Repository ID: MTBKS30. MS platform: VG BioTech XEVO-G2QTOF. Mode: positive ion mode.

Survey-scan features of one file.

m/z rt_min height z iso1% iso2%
116.070 1.48 1.4e2 - - -
291.954 1.50 1.3e2 - - -
186.999 1.50 1.3e2 - - -
256.129 1.50 1.2e2 - - -
263.011 1.51 1.5e2 - - -
437.966 1.52 2.0e2 1 46 -
264.963 1.52 1.3e2 - - -
175.024 1.53 3.1e2 - - -
230.992 1.53 2.3e2 - - -
246.100 1.53 2.3e2 - - -
437.978 1.53 1.9e2 - - -
160.104 1.54 2.0e2 - - -
262.996 1.54 1.5e2 - - -
159.963 1.54 1.4e2 - - -
332.561 1.54 1.4e2 - - -
184.986 1.54 1.4e2 - - -
127.041 1.54 1.3e2 - - -
113.963 1.54 2.1e2 - - -
664.116 1.54 1.7e2 - - -
524.061 1.54 1.4e2 - - -
120.065 1.55 2.1e2 - - -
188.097 1.55 1.4e2 - - -
130.006 1.55 1.8e2 - - -
263.957 1.55 2.9e2 - - -
130.964 1.56 3.8e2 - - -
171.146 1.56 1.5e2 - - -
147.029 1.57 3.3e2 - - -
182.984 1.57 1.2e2 - - -
114.052 1.57 1.4e2 - - -
307.090 1.57 1.2e2 - - -
127.034 1.58 1.2e2 - - -
143.958 1.58 2.5e2 - - -
188.092 1.59 3.4e2 - - -
428.035 1.59 2.2e2 - - -
130.005 1.59 1.9e2 - - -
162.077 1.59 1.7e2 - - -
153.129 1.59 1.6e2 - - -
664.128 1.59 1.3e2 - - -
120.063 1.59 1.5e2 - - -
348.068 1.59 1.4e2 - - -
98.984 1.60 2.4e2 - - -
115.038 1.60 1.4e2 - - -
128.951 1.60 3.7e2 - - -
160.109 1.60 3.2e2 - - -
186.958 1.60 1.7e2 - - -
188.087 1.61 1.8e2 - - -
201.957 1.61 1.5e2 - - -
158.002 1.61 2.3e2 - - -
309.087 1.61 1.3e2 - - -
148.058 1.61 2.3e2 - - -
143.960 1.61 1.9e2 - - -
135.946 1.61 1.8e2 - - -
127.038 1.61 2.0e2 - - -
172.058 1.62 1.8e2 - - -
428.028 1.62 1.4e2 - - -
184.983 1.62 1.4e2 - - -
190.073 1.62 2.0e2 - - -
84.042 1.62 1.2e2 - - -
147.034 1.62 1.2e2 - - -
256.125 1.62 2.7e2 - - -
381.079 1.62 1.8e2 1 32 -
228.966 1.62 2.0e2 - - -
130.008 1.62 1.6e2 - - -
123.054 1.63 2.4e2 - - -
186.956 1.63 1.8e2 - - -
335.949 1.63 1.8e2 - - -
182.961 1.63 1.2e2 - - -
128.952 1.63 3.7e2 - - -
153.127 1.63 1.7e2 - - -
182.983 1.63 1.5e2 - - -
127.035 1.63 1.5e2 - - -
291.956 1.63 1.4e2 - - -
182.081 1.63 3.3e2 - - -
142.086 1.63 1.6e2 - - -
159.968 1.63 1.6e2 - - -
130.005 1.64 1.2e2 - - -
157.999 1.64 1.6e2 - - -
277.035 1.64 1.7e2 - - -
120.064 1.64 1.4e2 - - -
190.068 1.65 2.1e2 - - -
157.010 1.65 1.5e2 - - -
127.039 1.65 1.4e2 - - -
335.939 1.65 1.4e2 - - -
256.134 1.65 1.3e2 - - -
147.930 1.65 1.2e2 - - -
143.035 1.66 1.9e2 - - -
179.047 1.66 1.2e2 - - -
182.085 1.66 3.0e2 - - -
98.983 1.66 1.8e2 - - -
111.009 1.66 1.8e2 - - -
143.123 1.66 1.6e2 - - -
114.053 1.66 1.3e2 - - -
139.962 1.66 1.3e2 - - -
96.961 1.67 1.6e2 - - -
144.064 1.67 1.6e2 - - -
201.958 1.67 1.3e2 - - -
159.965 1.67 1.2e2 - - -
130.008 1.69 1.7e2 - - -
185.946 1.69 1.2e2 - - -
143.958 1.69 2.5e2 - - -
157.010 1.70 1.5e2 - - -
308.100 1.70 2.2e2 - - -
189.040 1.71 1.3e2 - - -
166.056 1.74 1.8e2 - - -
148.061 1.74 2.7e2 - - -
130.006 1.74 1.6e2 - - -
113.967 1.74 1.3e2 - - -
245.978 1.75 2.5e2 - - -
261.023 1.75 1.4e2 - - -
183.087 1.76 3.1e2 - - -
73.027 1.76 1.8e2 - - -
188.088 1.76 1.4e2 - - -
245.074 1.76 1.3e2 - - -
102.027 1.76 1.2e2 - - -
119.051 1.76 1.2e2 - - -
330.061 1.77 1.9e2 - - -
408.000 1.77 3.8e2 - - -
228.124 1.77 3.7e2 - - -
113.033 1.77 3.5e2 - - -
290.980 1.77 2.0e2 - - -
307.985 1.77 1.5e2 - - -
379.043 1.77 1.4e2 - - -
247.129 1.77 1.2e2 - - -
170.063 1.78 2.8e2 - - -
176.087 1.78 2.2e2 - - -
166.073 1.78 1.8e2 - - -
221.092 1.78 1.6e2 - - -
147.046 1.79 2.4e2 - - -
484.111 1.79 1.6e2 - - -
182.982 1.79 1.5e2 - - -
176.094 1.80 2.8e2 - - -
129.014 1.80 1.3e2 - - -
153.137 1.80 1.3e2 - - -
298.568 1.81 3.7e2 - - -
484.126 1.81 2.1e2 - - -
138.092 1.81 1.8e2 - - -
153.128 1.81 1.5e2 - - -
614.166 1.81 1.2e2 - - -
361.000 1.85 1.2e2 - - -
484.115 1.85 2.6e2 - - -
171.990 1.85 1.6e2 - - -
184.983 1.85 1.3e2 - - -
170.067 1.86 1.5e2 - - -
348.074 1.86 1.4e2 - - -
120.080 1.87 1.8e2 - - -
241.152 1.88 1.4e2 - - -
139.001 1.89 2.2e2 - - -
98.983 1.89 1.3e2 - - -
308.084 1.91 4.0e2 - - -
129.017 1.91 2.4e2 - - -
200.036 1.91 1.3e2 - - -
169.975 1.92 2.2e2 - - -
299.068 1.93 1.4e2 - - -
143.028 1.93 1.2e2 - - -
143.037 1.93 3.2e2 - - -
125.021 1.93 1.2e2 - - -
141.958 1.94 3.9e2 - - -
130.006 1.94 2.7e2 - - -
200.124 1.94 2.4e2 - - -
149.932 1.94 1.5e2 - - -
159.966 1.94 1.5e2 - - -
129.019 1.94 1.4e2 - - -
139.002 1.94 1.5e2 - - -
148.061 1.94 1.4e2 - - -
153.054 1.95 2.1e2 - - -
116.070 1.95 1.5e2 - - -
120.081 1.95 1.9e2 - - -
186.958 1.95 2.6e2 - - -
141.962 1.95 2.4e2 - - -
138.053 1.96 3.0e2 - - -
139.043 1.96 1.2e2 - - -
143.035 1.96 2.6e2 - - -
310.059 1.96 1.3e2 - - -
356.110 1.99 2.1e2 - - -
468.059 1.99 1.4e2 - - -
165.049 1.99 1.4e2 - - -
114.054 1.99 1.4e2 - - -
337.095 1.99 2.6e2 - - -
171.989 1.99 2.0e2 - - -
111.042 1.99 1.4e2 - - -
193.072 2.00 3.2e2 - - -
157.049 2.00 2.4e2 - - -
165.057 2.00 1.4e2 - - -
349.095 2.01 1.5e2 - - -
102.012 2.01 1.3e2 - - -
139.038 2.01 2.0e2 - - -
313.092 2.01 3.0e2 - - -
203.081 2.02 2.9e2 - - -
221.094 2.02 2.9e2 - - -
186.957 2.02 2.7e2 - - -
157.052 2.02 2.3e2 - - -
130.008 2.02 2.9e2 - - -
212.090 2.03 1.4e2 - - -
337.090 2.04 2.4e2 - - -
230.097 2.04 1.9e2 - - -
152.082 2.04 1.2e2 - - -
411.077 2.05 2.5e2 1 27 -
230.104 2.05 2.5e2 - - -
292.046 2.05 2.0e2 - - -
157.046 2.05 1.2e2 - - -
